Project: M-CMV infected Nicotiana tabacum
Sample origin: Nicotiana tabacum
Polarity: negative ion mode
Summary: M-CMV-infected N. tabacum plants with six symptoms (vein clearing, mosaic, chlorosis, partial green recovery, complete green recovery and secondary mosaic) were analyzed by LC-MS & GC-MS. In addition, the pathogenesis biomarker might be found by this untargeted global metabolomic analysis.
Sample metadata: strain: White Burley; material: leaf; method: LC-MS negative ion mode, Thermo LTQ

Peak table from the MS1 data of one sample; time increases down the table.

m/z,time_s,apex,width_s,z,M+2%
943.1,252,1.1e3,3,1,-
296.3,252,1.0e3,5,-,-
763.6,252,1.0e3,3,-,-
595.3,252,8.7e2,6,-,-
541.3,252,7.7e2,4,-,-
622.6,252,7.6e2,3,-,-
414.3,252,7.0e2,14,-,-
323.3,252,4.9e3,3,1,-
911.1,252,1.4e3,2,-,-
823.4,252,1.2e3,3,-,-
401.3,252,1.1e3,4,-,-
825.4,252,9.9e2,5,-,-
405.3,252,8.3e2,3,-,-
644.7,252,7.8e2,6,-,-
275.2,252,7.6e2,3,-,-
848.2,252,7.0e2,4,-,-
372.9,252,6.9e2,2,-,-
85.1,253,1.9e3,60,-,-
871.3,253,1.5e3,4,-,-
663.2,253,1.4e3,8,-,-
822.6,253,1.2e3,4,-,-
366.3,253,1.0e3,3,-,-
703.8,253,1.0e3,4,-,-
850.5,253,9.1e2,3,-,-
991.3,253,7.7e2,4,-,-
415.1,253,7.2e2,4,-,-
778.2,253,6.9e2,3,-,-
803.4,253,5.8e3,5,-,-
802.8,253,1.5e3,2,-,-
230.0,253,1.2e3,21,-,-
433.7,253,1.1e3,6,-,-
639.3,253,8.6e2,4,-,-
280.2,253,6.9e2,6,-,-
364.8,253,6.7e2,3,-,-
665.3,253,6.7e2,10,-,-
427.5,254,1.7e3,2,-,-
577.4,254,9.0e2,11,-,-
755.5,254,7.8e2,6,-,-
521.5,254,7.1e2,8,-,-
203.0,254,1.1e3,13,-,-
490.0,254,1.1e3,2,-,-
739.2,254,8.7e2,3,-,-
449.6,254,7.1e2,4,-,-
376.3,255,1.5e3,3,-,-
389.0,255,1.1e3,5,1,-
488.9,255,6.9e2,4,-,-
333.2,255,1.4e3,2,-,-
334.4,255,1.4e3,16,-,-
819.4,255,1.4e3,3,1,-
664.2,255,1.2e3,4,-,-
678.6,255,6.8e2,6,-,-
223.1,256,3.0e3,2,-,-
222.3,256,1.6e3,6,-,-
435.2,256,1.1e3,6,1,-
385.2,256,8.1e2,6,-,-
662.1,256,7.9e2,4,-,-
301.1,256,7.8e2,6,-,-
536.7,256,7.3e2,5,-,-
458.5,256,7.1e2,3,-,-
581.0,256,6.9e2,6,-,-
606.5,256,6.6e2,9,-,-
325.2,256,6.0e3,4,1,-
341.1,256,4.0e3,2,1,-
236.2,256,1.4e3,3,-,-
705.5,256,1.0e3,5,-,-
224.1,256,9.5e2,5,-,-
508.7,256,7.9e2,4,-,-
652.6,256,7.5e2,4,-,-
356.5,257,3.1e3,3,1,-
821.4,257,2.6e3,3,1,-
245.0,257,1.1e3,3,-,-
216.2,257,7.9e2,8,-,-
501.0,257,7.5e2,8,-,-
304.4,257,7.4e2,14,-,-
338.4,257,7.2e2,3,-,-
511.1,257,7.0e2,7,-,-
287.0,257,6.8e2,8,-,-
419.2,257,6.7e2,10,-,-
517.3,257,6.7e2,4,-,-
220.2,257,1.2e3,14,-,-
643.6,257,1.0e3,6,-,-
689.5,257,9.8e2,2,-,-
396.2,257,7.7e2,7,-,-
557.6,257,7.1e2,9,-,-
835.4,258,5.4e3,2,1,21
264.3,258,1.3e3,5,-,-
561.1,258,1.3e3,3,-,-
290.2,258,9.3e2,3,-,-
637.2,258,7.9e2,10,-,-
808.5,258,7.3e2,7,-,-
399.2,258,5.4e3,2,-,-
272.6,258,1.4e3,10,-,-
562.9,258,8.0e2,2,-,-
352.6,258,7.0e2,4,-,-
546.4,258,6.8e2,5,-,-
254.4,259,2.4e3,8,-,-
968.4,259,1.2e3,3,1,-
541.4,259,1.1e3,3,-,-
618.4,259,8.9e2,3,-,-
713.1,259,8.7e2,2,-,-
